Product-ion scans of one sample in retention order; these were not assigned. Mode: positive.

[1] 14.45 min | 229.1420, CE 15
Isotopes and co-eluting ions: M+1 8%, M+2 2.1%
56.9655:12 72.9867:17 97.0298:34 100.0302:10 102.9717:9 111.9715:10 112.0930:18 117.0724:14 128.8753:43 128.9118:14 130.8992:26 132.0830:8 132.9037:29 133.9125:27 134.8905:14 146.0840:14 148.9118:100 150.9107:10 150.9210:24 151.8972:15 161.8854:12 166.9197:27 166.9263:9 168.9250:10 169.9286:8 173.0787:29 173.0989:14 174.1258:34 180.8718:9 187.9291:22 189.9392:12 208.8693:9 211.8555:10 218.8259:10 221.1571:9 223.0050:24

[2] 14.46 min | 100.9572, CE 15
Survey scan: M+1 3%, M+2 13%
76.0174:54 80.9476:54 85.6226:79 88.3113:100

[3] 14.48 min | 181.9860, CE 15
57.9359:23 78.9657:23 85.9479:72 97.9691:100 98.0031:26 122.9500:25 124.9450:45 140.9875:19 142.9004:27 152.0642:49 157.1021:32

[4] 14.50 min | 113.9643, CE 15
54.0802:41 58.0104:29 79.0691:36 87.9314:15 90.9454:17 97.1302:17 103.8972:25 107.0274:100 107.9220:14

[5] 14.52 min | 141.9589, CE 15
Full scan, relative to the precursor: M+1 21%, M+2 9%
60.9863:27 98.9602:54 104.0074:100 125.9652:33

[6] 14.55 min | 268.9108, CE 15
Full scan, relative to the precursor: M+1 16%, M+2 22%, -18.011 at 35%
84.9540:24 96.9287:51 128.9104:47 132.9065:21 134.8945:72 145.0244:30 148.9184:42 150.9174:28 151.9232:20 157.8920:24 166.0948:100 180.8733:67 181.8623:28 181.8800:29 192.8703:39 195.8869:43 199.8871:64 201.0640:25 201.8538:75 203.8038:51 231.1759:34

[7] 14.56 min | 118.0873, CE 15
96.5142:63 118.0867:100

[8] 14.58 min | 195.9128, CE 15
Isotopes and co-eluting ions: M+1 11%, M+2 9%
68.9569:7 72.9155:12 85.0563:27 95.9517:12 100.8801:41 102.9285:11 111.8562:12 113.9647:35 116.8904:12 120.9533:100 122.9499:29 123.1209:38 130.1742:31 131.0587:12 131.8988:12 132.9707:14 133.8716:7 136.9328:12 138.9632:39 140.9579:12 148.0669:10 151.9301:16 154.1832:8 154.9406:20 155.0269:9 155.1223:11 156.9761:15 158.9704:12 162.9745:16 164.0408:14 165.8198:9 170.2142:33 170.8077:24 172.9133:28 193.1737:17 194.1686:17

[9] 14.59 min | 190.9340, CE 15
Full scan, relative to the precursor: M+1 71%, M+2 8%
66.0188:24 68.9431:35 86.8669:35 107.0488:87 112.9102:32 118.9218:70 129.9458:19 131.9608:14 132.9018:15 134.8913:41 134.8945:100 143.9120:24 150.9155:25 152.9012:28 152.9058:42 152.9148:19 167.9700:39 170.9154:30 174.0155:67

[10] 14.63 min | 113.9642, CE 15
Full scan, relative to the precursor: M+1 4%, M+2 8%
58.9874:34 72.9361:96 75.9635:30 85.1173:100 87.9534:85 96.9626:49 109.9238:49

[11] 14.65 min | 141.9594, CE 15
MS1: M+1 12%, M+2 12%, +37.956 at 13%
102.0159:56 113.8379:50 140.0668:100

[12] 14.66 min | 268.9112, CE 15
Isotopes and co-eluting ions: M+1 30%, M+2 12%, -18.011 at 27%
79.0548:15 132.9053:22 133.9105:31 135.0835:45 154.9005:29 156.8913:17 158.9317:23 164.9965:14 165.8919:28 169.8711:20 180.8645:18 180.9159:33 182.9366:23 183.9370:42 189.8741:15 191.1532:44 199.8842:61 200.0155:15 208.8697:100 208.8786:22 210.8795:34 212.1639:20 212.8708:73 222.0413:17 264.8030:30

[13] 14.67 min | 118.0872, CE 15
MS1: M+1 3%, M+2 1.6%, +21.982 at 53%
77.0391:25 89.0026:100

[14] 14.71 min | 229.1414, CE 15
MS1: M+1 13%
62.9145:13 91.0572:12 94.9208:16 107.9992:8 111.9670:11 114.8391:14 117.8543:9 128.8947:11 130.8985:12 132.9047:100 134.9074:10 137.8932:10 148.9101:21 150.9171:55 151.0361:13 151.9054:17 154.0636:9 155.0104:11 158.8107:21 158.9099:10 160.8997:9 162.1118:27 164.9784:9 171.9848:11 172.9409:10 174.1343:11 175.1322:15 186.9076:17 191.9368:9 193.9382:23 203.8649:10 208.1814:17 218.0656:14 220.2584:9 224.0181:10 229.1387:74

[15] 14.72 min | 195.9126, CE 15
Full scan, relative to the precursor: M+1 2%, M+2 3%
62.9833:11 65.0378:18 74.9393:28 77.0399:26 90.9474:32 112.9641:45 117.9363:12 118.9214:95 120.9541:33 122.9452:11 122.9523:15 122.9661:11 138.0657:25 138.9662:29 140.9582:100 156.9652:18 157.0091:12 158.9908:11 176.8167:11

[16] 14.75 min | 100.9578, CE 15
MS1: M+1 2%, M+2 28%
73.4676:69 87.1460:100

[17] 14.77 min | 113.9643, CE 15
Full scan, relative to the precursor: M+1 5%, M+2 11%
57.0608:100 57.9248:90 96.0323:87 107.9474:63 108.1026:70 110.1267:48

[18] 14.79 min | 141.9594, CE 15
85.0780:73 86.9406:35 115.0556:42 120.0232:100

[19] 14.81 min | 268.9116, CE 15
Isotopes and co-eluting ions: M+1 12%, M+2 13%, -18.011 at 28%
104.0481:33 111.0746:46 112.9009:59 132.9041:25 137.8875:78 142.9656:52 146.8993:22 155.0870:41 162.9139:54 166.9212:24 167.0387:90 182.9355:92 191.0083:65 193.1702:33 195.2300:84 198.9364:32 202.8519:32 203.8325:27 206.8845:49 208.8680:92 210.8834:24 211.8860:41 215.0705:36 223.9741:71 226.8793:49 226.8856:36 227.8880:35 230.8840:100 239.8616:30 248.8168:25 260.8309:30 265.7987:51

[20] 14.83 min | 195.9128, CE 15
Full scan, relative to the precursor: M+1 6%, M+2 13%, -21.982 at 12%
53.9397:47 59.0708:35 83.9361:100 90.0126:25 107.8816:22 118.9202:52 118.9250:33 120.9541:77 121.9512:33 125.1017:34 127.9016:19 132.9604:18 136.9311:30 138.9460:56 138.9515:25 138.9646:31 139.0888:55 139.8937:61 140.9565:60 156.1966:24 156.9607:31 164.9276:34 165.0711:25 167.0289:23 173.9772:20 177.9229:35 193.2440:36

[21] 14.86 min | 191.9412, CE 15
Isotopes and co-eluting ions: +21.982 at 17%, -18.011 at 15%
86.9530:24 107.0510:78 108.0540:40 110.9219:29 118.9198:26 118.9241:8 119.0649:43 128.8976:25 132.9030:13 132.9084:43 134.8887:23 135.0418:59 136.9357:100 140.9616:47 141.9829:42 150.9148:83 154.9123:18 161.1328:25 165.9173:24 170.9148:21 174.0623:57 176.9131:16

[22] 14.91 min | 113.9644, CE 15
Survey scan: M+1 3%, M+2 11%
58.9593:61 59.9606:52 66.0248:70 84.0808:73 85.0438:49 90.0735:55 93.0837:58 98.1007:69 98.9043:42 100.0454:100 108.9260:79 110.0720:73

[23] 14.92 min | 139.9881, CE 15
96.0785:52 97.9627:62 98.9629:100 123.8504:94 125.0241:44

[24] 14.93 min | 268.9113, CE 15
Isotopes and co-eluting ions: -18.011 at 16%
56.9669:23 75.9699:100 91.0548:54 129.9588:20 130.9123:31 131.8995:46 132.9004:20 140.9206:54 146.8940:32 149.9085:36 150.9131:22 156.8877:77 157.1104:43 165.0685:29 171.0921:66 182.9375:57 183.1172:46 190.8483:24 198.9326:27 202.8704:25 203.8730:20 207.8747:60 208.8856:52 210.8832:54 211.1133:22 212.8731:24 213.8483:32 220.2069:35 229.1005:22 230.8405:31 235.8248:31 236.7320:73 238.8009:23 242.0613:60 253.9103:30 255.9062:60

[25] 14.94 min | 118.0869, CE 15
65.0079:56 67.7184:54 118.0868:100

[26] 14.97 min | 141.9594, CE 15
71.8089:35 83.9304:58 83.9388:57 97.8065:100 116.0626:84

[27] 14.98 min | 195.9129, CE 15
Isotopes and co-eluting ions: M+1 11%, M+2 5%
61.0616:11 72.9376:10 103.9460:9 106.9536:7 108.9621:7 113.9415:20 113.9631:13 118.9212:100 120.9520:13 120.9558:31 121.1224:37 122.9475:45 136.9321:74 136.9632:10 138.9559:10 138.9627:11 140.9590:15 143.0896:26 151.1172:21 153.0416:21 158.9714:20 158.9754:10 175.1910:14

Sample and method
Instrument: Waters SYNAPT G2-S
